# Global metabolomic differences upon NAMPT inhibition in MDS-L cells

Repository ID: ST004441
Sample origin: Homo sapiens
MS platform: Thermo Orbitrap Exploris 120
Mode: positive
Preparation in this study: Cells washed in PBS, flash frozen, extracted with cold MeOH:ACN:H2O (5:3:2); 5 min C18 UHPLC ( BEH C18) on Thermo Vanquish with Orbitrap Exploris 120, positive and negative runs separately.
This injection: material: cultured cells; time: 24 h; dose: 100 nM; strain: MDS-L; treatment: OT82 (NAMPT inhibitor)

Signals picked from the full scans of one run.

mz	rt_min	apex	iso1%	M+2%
170.961	4.14	4.2e4	-	-
157.994	4.14	3.6e4	-	-
299.913	4.14	2.4e5	-	-
98.016	4.14	1.8e5	-	-
143.959	4.14	1.2e5	-	-
104.522	4.14	5.6e4	-	-
155.978	4.14	4.8e4	-	-
177.973	4.14	4.7e4	-	-
143.975	4.14	4.0e4	-	-
91.009	4.15	9.2e4	-	-
190.979	4.15	6.0e4	-	-
106.520	4.15	5.5e4	-	-
74.033	4.15	4.0e4	-	-
147.970	4.15	4.0e5	-	-
168.484	4.15	1.2e5	-	-
174.977	4.15	9.3e4	-	-
131.035	4.15	6.4e4	-	-
176.950	4.15	5.4e4	-	-
201.466	4.15	5.1e4	-	-
320.884	4.15	4.1e4	-	-
185.997	4.15	3.3e4	-	-
133.975	4.15	1.4e5	-	-
78.501	4.15	9.7e4	-	-
132.035	4.15	5.6e4	-	-
146.961	4.15	5.2e4	-	-
146.081	4.15	4.0e4	-	-
302.916	4.15	3.8e4	-	-
119.029	4.16	2.7e5	-	-
227.983	4.16	2.2e5	-	-
96.961	4.16	1.8e5	-	-
149.956	4.16	1.2e5	-	-
321.987	4.16	9.2e4	-	-
233.470	4.16	7.2e4	-	-
160.965	4.16	6.7e4	-	-
306.892	4.16	6.1e4	-	-
114.526	4.16	5.4e4	-	-
130.979	4.16	4.6e4	-	-
174.957	4.16	3.8e4	-	-
98.016	4.16	1.8e5	-	-
156.976	4.16	1.8e5	-	-
